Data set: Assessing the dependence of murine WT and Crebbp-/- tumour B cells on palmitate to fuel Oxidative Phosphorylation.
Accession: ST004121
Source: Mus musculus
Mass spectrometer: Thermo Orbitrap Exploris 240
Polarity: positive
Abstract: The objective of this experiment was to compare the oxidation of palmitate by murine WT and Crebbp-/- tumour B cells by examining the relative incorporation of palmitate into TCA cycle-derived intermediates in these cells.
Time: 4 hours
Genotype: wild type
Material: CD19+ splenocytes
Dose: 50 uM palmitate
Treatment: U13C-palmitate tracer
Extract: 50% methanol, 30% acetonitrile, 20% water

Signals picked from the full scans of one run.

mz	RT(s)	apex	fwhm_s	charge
101.071	186	2.3e5	8	-
87.055	186	7.4e4	9	-
140.082	186	6.2e4	9	-
634.172	186	6.0e4	13	-
401.102	187	1.6e5	12	-
212.106	187	6.8e4	32	-
612.190	187	5.6e4	10	-
271.227	187	5.0e4	161	-
468.390	187	4.8e4	165	-
118.086	188	4.9e5	13	1
189.123	188	1.0e5	13	-
423.084	188	9.8e4	11	-
162.076	188	5.2e4	22	-
282.201	189	2.3e5	12	-
269.101	189	5.3e4	11	-
276.181	190	3.4e5	13	1
215.094	190	1.3e5	37	-
119.070	190	4.8e4	162	-
118.086	191	6.3e5	8	1
211.997	191	6.3e4	14	-
194.118	192	8.5e5	7	-
212.089	192	2.5e5	29	-
316.069	192	8.2e4	169	-
258.109	193	5.5e4	9	-
179.126	194	5.2e4	45	-
215.139	194	5.0e4	6	-
212.089	196	2.6e5	45	-
225.185	196	5.8e4	97	-
136.062	197	3.8e5	10	-
550.709	198	5.5e4	28	-
347.150	198	5.0e4	10	-
212.106	199	8.0e4	21	-
112.087	201	8.5e5	15	-
445.666	202	4.4e4	31	-
150.128	204	4.7e5	15	-
192.069	204	5.9e4	10	-
340.123	205	5.0e4	22	-
200.128	205	4.7e4	61	-
85.076	207	5.6e5	4	-
103.087	207	4.2e5	4	-
98.071	207	4.1e5	4	-
101.071	207	1.6e5	4	-
124.087	207	1.3e5	8	-
87.055	207	7.0e4	12	-
114.066	208	3.2e5	9	-
175.108	208	8.0e4	13	-
325.154	208	5.2e4	7	-
85.076	210	9.5e5	4	-
103.087	210	6.1e5	4	-
166.086	210	4.2e5	5	-
98.071	210	2.4e5	4	-
166.072	210	1.3e5	11	-
221.149	210	7.4e4	12	-
218.139	211	9.4e5	15	-
194.118	211	8.7e5	21	-
150.128	212	4.9e5	18	-
219.142	212	3.9e5	13	-
220.145	212	1.9e5	15	-
145.061	214	4.6e4	9	-
241.155	216	3.9e5	251	-
229.155	217	1.3e5	19	-
377.174	218	4.9e4	9	-
118.086	219	4.7e5	21	-
189.073	219	2.0e5	15	-
149.060	219	7.3e4	142	-
112.087	220	8.2e5	10	-
98.071	220	5.2e5	4	-
85.076	220	4.8e5	3	-
103.087	220	3.2e5	4	-
124.087	220	2.5e5	4	-
120.081	220	2.1e5	11	-
194.118	221	8.6e5	4	-
172.072	224	4.8e4	7	-
319.055	225	1.4e5	13	-
530.143	225	7.8e4	9	-
107.967	225	4.5e4	12	-
237.123	225	4.4e4	41	-
194.118	227	8.5e5	10	-
95.061	229	6.5e5	5	-
150.128	230	4.7e5	10	-
215.094	230	1.1e5	11	-
298.115	230	6.3e4	11	-
362.086	233	5.4e4	20	-
215.094	234	9.9e4	6	-
573.174	235	5.9e4	12	-
194.118	237	8.6e5	8	-
137.046	237	3.8e5	11	-
159.028	237	4.9e4	11	-
118.086	238	4.6e5	18	-
342.169	239	4.6e5	18	-
262.091	239	6.5e4	21	-
182.084	239	6.5e4	10	-
277.062	240	1.1e5	18	-
511.108	240	5.5e4	22	-
458.670	240	4.6e4	15	-
472.176	240	2.1e5	20	1
103.087	241	7.9e5	4	-
98.071	241	7.2e5	4	-
261.088	241	6.7e5	19	-
124.087	241	2.9e5	4	-
